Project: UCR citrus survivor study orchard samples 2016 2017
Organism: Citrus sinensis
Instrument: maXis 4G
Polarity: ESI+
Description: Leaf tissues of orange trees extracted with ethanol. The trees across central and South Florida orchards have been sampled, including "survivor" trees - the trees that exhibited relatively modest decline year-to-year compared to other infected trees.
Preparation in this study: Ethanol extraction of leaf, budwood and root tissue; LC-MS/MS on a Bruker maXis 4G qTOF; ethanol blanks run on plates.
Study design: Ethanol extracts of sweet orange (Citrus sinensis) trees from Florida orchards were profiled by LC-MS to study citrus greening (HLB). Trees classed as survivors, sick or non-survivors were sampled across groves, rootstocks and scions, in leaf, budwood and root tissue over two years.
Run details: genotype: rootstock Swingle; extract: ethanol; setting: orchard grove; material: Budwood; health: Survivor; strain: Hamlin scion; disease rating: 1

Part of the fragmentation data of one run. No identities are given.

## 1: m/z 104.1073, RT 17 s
m/z,Relative intensity
104.1073,100
87.0434,12
87.0086,2
86.0599,2
97.9293,1

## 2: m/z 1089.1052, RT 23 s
m/z,Relative intensity
150.0921,100
168.1043,76
169.1067,11
171.0271,7
151.0945,6
135.0671,5
365.1103,5

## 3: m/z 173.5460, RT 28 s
m/z,Relative intensity
171.0420,100
162.0418,34
137.0302,17
148.0466,16
158.9997,13
145.0502,12
150.0153,11
156.9633,11
161.0112,8
123.0134,7
97.0219,6
142.9591,6
85.0269,5
157.0447,5
146.0333,5
128.0248,4
170.9798,4

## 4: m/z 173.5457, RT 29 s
m/z,Relative intensity
171.0422,100
162.0373,34
130.0958,10
148.0389,9
139.0335,9
150.0106,8
157.0469,8
105.0220,8
153.0347,8
161.0150,7
149.0378,7
137.0278,7
157.0182,6
152.9857,6
94.9934,5
134.9974,5
123.0164,5
133.1561,4
115.0063,4

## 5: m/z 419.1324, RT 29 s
m/z,Relative intensity
409.0983,100
263.0478,69
203.0217,58
127.0398,40
145.0525,33
286.0810,32
323.0753,20
85.0271,20
245.0348,18
410.1095,18
133.0222,16
135.0633,16
341.0641,16
383.8473,16
87.0461,13
185.0101,13
197.1190,13
221.0367,13
179.0255,12
280.9327,12
141.1508,12
157.9628,12

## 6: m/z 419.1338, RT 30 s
m/z,Relative intensity
409.1058,100
286.0802,69
145.0508,41
85.0284,40
203.0252,34
221.0291,32
127.0418,26
263.0474,25
163.0601,24
234.0583,23
285.9684,17
171.0124,17
323.0685,16
234.0184,15
186.9761,14
303.0142,13
365.0735,12
227.0229,12
410.1162,12
263.0101,11
419.1326,11
162.0213,11

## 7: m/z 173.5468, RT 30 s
m/z,Relative intensity
171.0429,100
162.0359,22
137.0298,14
119.0191,6
171.0197,6
133.0159,5
145.0543,5

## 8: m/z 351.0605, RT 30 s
m/z,Relative intensity
203.0242,100
351.0584,88
185.0132,54
221.0367,44
323.0720,28
124.9932,27
263.0511,24
305.0605,24
129.0578,20
160.0720,20
289.0915,18
179.0256,16
341.0724,16
310.1339,14
349.1421,14
116.9924,11
143.0022,11
177.0049,11
148.0801,10
252.9896,10
85.0313,9
218.8923,9

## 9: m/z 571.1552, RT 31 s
m/z,Relative intensity
571.1559,100
365.0768,47
203.0242,39
341.0744,32
221.0334,31
409.0970,21
263.0465,18
305.0644,16
323.0592,14
161.0132,12
182.9515,9
281.0585,9
485.1259,9
349.0558,8
197.0352,8
400.9893,8
438.1098,8
449.0898,8
467.1171,8
327.1050,8
338.1164,8
345.9660,8

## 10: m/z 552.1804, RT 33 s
m/z,Relative intensity
289.0907,100
286.0819,16
284.1349,13
203.0529,9
267.1097,8
145.0504,8
127.0394,5
290.0929,5

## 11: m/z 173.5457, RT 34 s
m/z,Relative intensity
171.0423,100
162.0398,15
128.0241,9
159.0005,6
172.0428,5

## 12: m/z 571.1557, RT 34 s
m/z,Relative intensity
571.1584,100
323.0624,43
203.0243,38
305.0576,32
263.0448,32
245.0350,30
365.0835,29
221.0347,27
341.0768,21
185.0086,16
308.1010,15
289.0879,13
158.9995,11
279.0380,10
306.0727,10
239.0484,9
438.1248,9
324.0597,9
127.0371,9
290.0958,9
291.0738,8
361.0167,8

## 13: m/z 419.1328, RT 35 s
m/z,Relative intensity
409.1006,100
145.0497,96
286.0837,85
85.0279,69
203.0233,45
127.0381,40
221.0345,36
263.0489,30
323.0645,26
185.0120,21
163.0624,21
158.9981,20
305.0583,17
97.0287,15
365.0868,15
91.0415,13
341.0786,12
177.0091,12
339.0332,11
146.0511,10
200.0440,10
245.0313,10

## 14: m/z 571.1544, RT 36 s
m/z,Relative intensity
571.1533,100
203.0237,60
305.0576,34
438.1050,34
263.0482,33
323.0636,30
221.0358,25
365.0762,21
124.9872,19
185.0169,12
306.0776,12
289.0888,11
177.0091,11
220.0265,10
409.1013,9
341.0724,9
467.1050,9
383.0957,8
161.0146,7
410.1146,7
324.0762,7
409.0419,7

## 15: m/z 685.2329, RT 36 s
m/z,Relative intensity
419.1336,100
571.1594,46
409.1041,38
286.0814,32
263.0439,18
85.0279,17
145.0470,14
127.0398,13
203.0272,11
323.0670,11
410.1120,10
411.1150,9
267.1031,9
552.2043,9
409.0150,9
420.1333,8
367.1044,8
341.0772,8
171.0191,7
234.0593,7
305.0515,7
587.1229,6

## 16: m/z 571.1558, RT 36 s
m/z,Relative intensity
571.1549,100
203.0239,52
323.0661,27
289.0900,26
263.0533,26
365.0727,18
305.0640,16
185.0148,14
306.0786,14
341.0783,14
438.0948,13
221.0343,13
237.0183,12
124.9920,12
291.0744,10
168.0018,8
305.1200,8
247.0625,8
245.0341,7
349.0736,7
423.4709,7
467.0851,7

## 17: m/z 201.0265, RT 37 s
m/z,Relative intensity
171.0406,100
194.9927,29
158.9673,16
180.0527,15
159.0003,14
148.0413,13
168.0377,13
188.9339,12
172.0413,11
181.0043,11
97.0280,11
156.0628,11
87.0321,11
173.0051,11
104.0119,10
119.0211,10
178.9530,10
198.9535,10
144.9614,10
116.0037,9
193.0411,9
85.0269,8

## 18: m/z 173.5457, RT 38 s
m/z,Relative intensity
171.0426,100
162.0391,19
150.0177,16
132.9450,7
118.0309,7
128.0281,6
142.9831,6
146.9978,6
136.0122,5
133.9810,5
153.0286,5
151.0690,5
161.0122,4
165.0691,4
133.0210,4
149.9922,4

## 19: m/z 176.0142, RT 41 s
m/z,Relative intensity
176.0159,100
158.0038,43
125.0064,29
164.0518,28
139.9488,25
136.9630,24
156.9508,23
174.0482,23
149.0011,20
84.9473,19
150.0033,17
97.0108,16
97.0308,12
152.9415,12

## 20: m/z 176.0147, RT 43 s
m/z,Relative intensity
176.0178,100
102.9694,71
106.9932,51
147.9621,47
159.0076,46
166.9874,46
158.9778,44
152.9559,38
120.9831,37
140.9595,37
104.0039,35
143.9957,35
159.9670,32
116.0025,30
130.1003,30
158.0099,30
152.9970,29
156.9765,29
139.0262,28
148.0204,22
125.0019,20

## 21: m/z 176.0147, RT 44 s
m/z,Relative intensity
176.0117,100
106.9916,92
156.9642,83
158.0808,42
97.0115,40
124.0079,38
124.9988,37
116.9775,36
84.9574,33
99.0099,31
95.0872,27
147.0294,27
170.9601,27
134.9825,26
148.9890,26
132.9849,23
138.9657,18
150.9332,14

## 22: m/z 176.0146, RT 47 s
m/z,Relative intensity
158.0043,100
144.9844,82
176.0185,68
125.0028,64
152.0546,63
84.9603,54
106.9932,46
156.9648,46
91.0557,40
115.0124,39
146.0268,39
115.0364,38
135.0675,38
172.9707,38
166.0023,36
129.9798,35
151.9799,35
145.0087,33
170.0380,33
150.0125,32
153.0007,32
160.9747,32

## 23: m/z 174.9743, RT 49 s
m/z,Relative intensity
174.9732,100
158.0051,26
156.9661,8
158.9947,8
141.0893,8
157.0419,8
130.0537,7
171.0457,7
168.9880,7
160.0042,6
152.0339,6
166.9837,6
152.9512,5
120.9823,5
136.0155,5
157.0858,5
86.9552,4
159.1041,4
134.9433,3

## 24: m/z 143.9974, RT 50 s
m/z,Relative intensity
84.9594,100
133.9836,57
143.9974,53
125.9873,51
120.9793,45
121.0282,35
134.8755,35
100.0751,33
102.9732,30
97.0324,27
109.0691,27
115.0363,27
120.0268,26
125.0266,26
134.9793,26
138.9941,26
132.9753,20

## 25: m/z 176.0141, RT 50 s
m/z,Relative intensity
176.0142,100
125.0010,91
146.0450,64
156.9612,55
106.9951,39
116.9782,37
150.1268,37
148.9784,36
167.0035,36
88.9540,33
122.9518,30
150.0118,28
163.9389,28
158.9626,23

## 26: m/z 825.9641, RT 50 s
m/z,Relative intensity
825.9677,100
822.0084,7
581.9187,7
263.9017,6
569.8660,5
469.9368,5
693.9655,5
693.8948,4
685.7451,4
614.0255,4
685.6944,4
733.9293,4
769.9977,4
327.1297,4
497.9144,4
520.3220,4
577.0464,4
598.8818,4
631.0272,4
668.7391,4
618.1671,4
467.9372,3

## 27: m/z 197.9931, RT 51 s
m/z,Relative intensity
174.9735,100
192.9844,36
197.9925,18
158.0038,14
82.0342,14
188.9636,11
123.1273,11
176.0164,10
135.0040,10
136.1092,9
143.9859,7
126.9519,7
176.9831,7
115.9620,7
143.1038,6
181.1317,6
140.0591,6
176.9711,6
154.0428,6
138.9503,5
191.9933,5
125.0743,5

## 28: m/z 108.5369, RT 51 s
m/z,Relative intensity
98.5127,100
106.5180,13
103.9965,13
96.0114,10
98.3112,10
106.5411,10
97.5134,8
99.0794,5

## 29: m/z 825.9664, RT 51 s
m/z,Relative intensity
825.9661,100
677.9886,7
263.9031,7
680.1483,6
449.9091,6
298.9781,6
709.9979,6
469.9412,5
670.8763,5
525.2921,5
284.9020,4
607.7353,4
699.3784,4
741.8657,4
238.9478,4
265.9028,4
695.9613,4
339.8963,4
433.0448,4
714.8925,4
599.7990,4
250.9079,4

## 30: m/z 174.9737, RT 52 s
m/z,Relative intensity
174.9729,100
158.0063,24
134.9799,8
152.9540,8
111.0845,7
151.9430,7
172.1758,6
106.9939,5
143.9823,5
147.0225,5
101.0199,5
144.9822,5
150.0163,5
147.9833,4
157.9578,4
158.9917,4
169.0302,4
132.9591,4
148.0140,3

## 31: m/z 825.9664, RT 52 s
m/z,Relative intensity
825.9630,100
469.9233,12
263.9035,11
693.9460,10
331.9491,6
581.9300,6
265.9062,5
292.9417,5
514.0184,5
665.8223,5
395.1116,5
559.4732,5
471.9441,4
540.9629,4
608.6472,4
376.9195,4
673.9332,4
358.8982,4
489.9205,4
763.6580,4
273.9336,4
754.8222,4

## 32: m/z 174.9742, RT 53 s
m/z,Relative intensity
174.9731,100
158.0018,18
106.9923,8
151.9911,8
156.9645,8
134.9551,7
134.9974,7
172.9689,7
160.0658,7
147.1101,6
115.0573,6
143.9808,6
99.1149,5
115.0235,5
157.9676,5
84.9603,4
156.0112,4
146.0295,3

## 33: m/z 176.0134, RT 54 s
m/z,Relative intensity
156.9630,100
158.0042,78
125.0005,73
160.0859,51
143.1100,42
117.0323,40
140.9607,39
106.9895,36
152.0068,36
157.9538,36
168.0226,36
120.9565,34
166.9859,34
151.9244,21

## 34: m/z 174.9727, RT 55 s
m/z,Relative intensity
174.9734,100
156.9631,39
158.0022,36
123.0360,15
171.0659,15
143.9855,12
150.0174,10
164.9615,10
170.9697,10
106.9930,9
152.0211,9
105.0697,7
152.9605,6
95.0518,5

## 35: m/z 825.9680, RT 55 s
m/z,Relative intensity
825.9642,100
693.9489,12
263.8986,5
694.9379,4
245.8962,4
619.0481,4
822.9856,4
730.8319,3
358.8913,3
625.3456,3
247.8853,3
653.2075,3
648.8259,3
660.7698,3
262.8875,3
337.9034,3
679.8533,3
759.7619,3
789.9825,3
265.8989,3
266.8420,2
611.9794,2

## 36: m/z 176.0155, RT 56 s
m/z,Relative intensity
166.9850,100
132.0378,93
158.0021,73
150.0119,71
156.9766,71
156.9660,70
135.9738,62
161.0112,61
163.0769,61
145.0050,59
151.9343,59
158.9684,57
129.1672,54
164.9772,54
144.9828,50
106.9944,46
125.0016,46
162.9758,45
157.9840,39
130.9638,38
128.9512,36
142.9225,30

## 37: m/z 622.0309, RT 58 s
m/z,Relative intensity
622.0234,100
337.1097,15
287.0004,10
201.1245,10
454.4476,10
131.0495,9
412.9769,8
530.0992,8
504.0461,8
413.9924,7
497.4984,7
303.0958,7
474.8751,7
289.1266,6
249.9842,6
388.3073,6
478.9713,6
557.9701,6
208.9644,6
313.0374,6
331.9492,6
375.9718,6

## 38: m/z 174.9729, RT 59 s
m/z,Relative intensity
174.9732,100
158.9707,10
146.0295,9
140.0028,9
158.0018,8
147.0433,8
143.9846,7
166.9796,6
156.9633,6
133.9736,5

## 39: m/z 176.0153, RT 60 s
m/z,Relative intensity
144.9846,100
84.9633,95
116.9782,95
158.0047,95
156.9594,86
138.9493,74
135.9806,72
130.9639,67
125.0030,65
129.0161,58
158.9573,58
95.0504,56
142.9849,53
176.0126,51
152.9977,44
154.9963,42
97.0079,37

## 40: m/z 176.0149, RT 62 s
m/z,Relative intensity
176.0155,100
131.0877,37
158.0040,36
150.0129,34
103.9916,32
95.0511,27
135.9745,26
134.1093,25
171.0200,25
145.0316,24
125.0049,23
134.9408,23
148.0266,21
149.0497,19
115.0344,16
129.0172,16
106.9941,14
157.9814,13
147.9869,12
115.1272,10

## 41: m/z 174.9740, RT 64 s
m/z,Relative intensity
174.9734,100
158.0069,14
156.9648,14
128.0250,11
163.0734,7
148.0205,6
139.9346,6
170.9589,6
158.9637,5
135.0056,4
171.0308,4
160.9807,3

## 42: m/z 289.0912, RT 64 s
m/z,Relative intensity
289.0900,100
264.9024,16
229.0826,15
251.0610,15
243.0469,14
185.1690,10
233.0293,10
258.0554,10
113.0602,9
287.2497,9
287.1713,9
134.9928,9
222.0333,9
244.0461,9
228.1024,8
271.0250,8
195.0692,8
173.1290,7
260.0060,7
230.0921,7
252.9535,7
86.0978,6

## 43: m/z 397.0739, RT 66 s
m/z,Relative intensity
397.0764,100
127.0404,11
121.0661,4
185.0434,4
388.0662,4
149.0204,4
228.9971,4
191.0681,3
389.0421,3
194.9513,3
373.0465,3
121.0053,3
234.0808,3
382.8610,3
271.0429,3
120.0804,3
338.1631,3
219.0110,3
313.9510,3
337.1011,3
395.1947,3
285.3395,3

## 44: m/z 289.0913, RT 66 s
m/z,Relative intensity
289.0894,100
243.0544,27
285.0162,18
264.9033,18
129.0934,15
230.0891,15
198.9800,13
186.9915,13
189.1308,12
279.0467,12
287.1120,12
267.0050,11
232.0589,10
246.9084,10
273.1596,10
266.9749,10
213.0365,9
266.9419,9
244.0852,9
260.0505,9
113.0610,9
132.0865,9

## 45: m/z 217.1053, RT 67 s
m/z,Relative intensity
217.1057,100
105.0333,29
205.0363,23
116.9818,18
158.9961,14
174.9745,11
128.9860,11
162.0102,10
194.0064,9
107.0505,9
158.9711,9
177.0061,8
163.0191,8
179.0463,8
195.0204,8
114.9854,7
193.2290,7
190.9864,6
193.0034,6
164.9934,5
198.9527,5
212.9472,5

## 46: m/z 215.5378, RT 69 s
m/z,Relative intensity
105.0331,100
200.9986,94
158.0289,92
194.0548,75
77.0384,73
192.0468,69
197.1321,67
163.0136,63
116.0307,61
95.0850,59
144.0144,57
196.1417,57
205.0346,57
171.0202,55
203.9882,55
165.0674,51
205.0592,51
116.9872,49
203.9398,49
171.0098,45
196.9268,45
158.9778,43

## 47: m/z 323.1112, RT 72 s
m/z,Relative intensity
177.0561,100
323.1095,88
234.1129,65
145.0314,32
305.1862,25
178.0599,17
282.0929,16
281.0798,15
163.0650,11
225.0625,10
306.1039,10
251.1412,10
150.0577,9
235.1158,9
303.0861,8
186.0420,8
226.0354,8
105.0358,8
147.0407,8
204.0864,7
160.0960,7
103.0413,7

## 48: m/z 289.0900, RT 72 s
m/z,Relative intensity
289.0887,100
209.0444,16
261.9265,13
127.0431,11
212.0305,11
229.0868,11
251.0739,11
227.9601,10
234.0815,10
243.0461,10
199.0038,10
147.0514,9
153.0161,9
243.0964,9
173.0516,9
197.0294,9
227.1154,9
245.0530,8
185.1685,8
247.9984,8
257.0575,8
177.0875,8

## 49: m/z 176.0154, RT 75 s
m/z,Relative intensity
145.0257,100
125.0049,86
158.0064,76
149.0627,51
154.0430,41
176.0133,40
134.0639,35
146.0070,35
106.9930,30
156.9573,24
158.9584,22
131.9979,19

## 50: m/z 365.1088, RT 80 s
m/z,Relative intensity
127.0401,100
231.0519,94
347.0971,88
145.0504,77
249.0589,47
159.0271,30
213.0401,29
85.0325,27
105.0160,27
187.1335,26
169.1260,23
177.0521,20
214.0409,19
261.1034,18
262.9633,15
95.0835,14
129.0061,14
363.2335,14
245.0684,13
329.1593,13
208.0676,12
363.1141,12

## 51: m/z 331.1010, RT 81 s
m/z,Relative intensity
331.1003,100
105.0337,16
311.1119,6
271.0432,3
167.0706,3
287.1085,3
149.0631,3
137.0604,3
297.0666,3
312.1155,3
203.0750,2
86.0956,2
233.0809,2
321.0804,2
219.0248,2
315.1249,2
251.0939,2
245.1027,2
191.0714,1
159.0440,1
221.0915,1
151.0695,1

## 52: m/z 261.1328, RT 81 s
m/z,Relative intensity
261.1336,100
132.1033,12
229.0515,9
86.0972,7
185.9040,6
154.0399,6
245.0504,6
99.0439,5
201.0528,5
236.9425,5
251.1366,5
130.0510,5
191.0300,5
185.0111,5
231.0569,5
234.0301,5
243.0697,5
197.0683,5
196.0948,4
234.9999,4
203.0845,4
258.9829,4

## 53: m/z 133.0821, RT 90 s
m/z,Relative intensity
133.0811,100
122.0191,31
107.0478,24
113.9575,23
77.0393,17
120.0332,16
105.0685,14
115.0751,12
99.0043,11
119.0368,10
89.0325,8
118.0397,8

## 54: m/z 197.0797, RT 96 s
m/z,Relative intensity
197.0786,100
174.9742,89
91.0578,14
156.9654,12
169.0468,12
138.0571,11
117.0583,10
83.0847,10
105.0355,10
157.9993,10
192.9823,9
182.0515,9
193.0697,9
154.0331,8
154.0602,8
123.0443,8
176.0186,8
137.0617,8
112.0072,7
178.0073,7
183.0590,7
100.9906,7

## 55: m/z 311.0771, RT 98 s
m/z,Relative intensity
91.0540,100
279.0604,77
92.0585,43
311.0774,39
280.0615,33
297.0690,31
177.0540,30
193.0503,27
285.0295,18
206.9968,17
233.9833,15
259.1021,15
298.0803,15
178.0546,15
247.0686,15
259.0243,14
294.9964,14
122.0155,13
206.0337,13
221.0391,13
251.0387,13
85.0183,13

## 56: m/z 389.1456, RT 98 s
m/z,Relative intensity
177.0549,100
227.0930,23
145.0286,18
178.0585,12
387.1343,7
149.0599,7
181.0503,4

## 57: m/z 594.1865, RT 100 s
m/z,Relative intensity
207.0663,100
369.1200,27
175.0384,13
208.0684,11
594.1937,9
370.1177,5

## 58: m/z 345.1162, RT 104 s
m/z,Relative intensity
345.1160,100
181.0495,19
136.0822,18
281.0746,17
301.1303,17
149.0985,15
107.0824,14
181.1271,14
168.1146,13
274.0435,13
216.0230,12
216.1378,12
165.0897,12
111.0831,12
253.9255,12
177.0577,11
299.9284,11
307.0755,11
313.0757,11
260.1121,10
199.0489,10
275.1117,10

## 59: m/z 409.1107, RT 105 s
m/z,Relative intensity
409.1129,100
162.0539,37
228.1022,29
246.1147,21
174.0567,13
293.0940,13
365.1320,11
163.1448,9
335.1066,8
284.1212,7
199.0329,6
321.9772,6
399.0751,6
163.0614,5
357.1752,5
321.1126,5
249.1613,5
305.1053,5
377.1487,5
83.9084,5
343.0727,5
176.0692,5

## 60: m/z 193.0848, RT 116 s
m/z,Relative intensity
193.0849,100
161.0383,7
86.0959,5
141.0107,5
161.0565,5
135.0460,5
146.0127,4
135.1172,4
123.9669,3
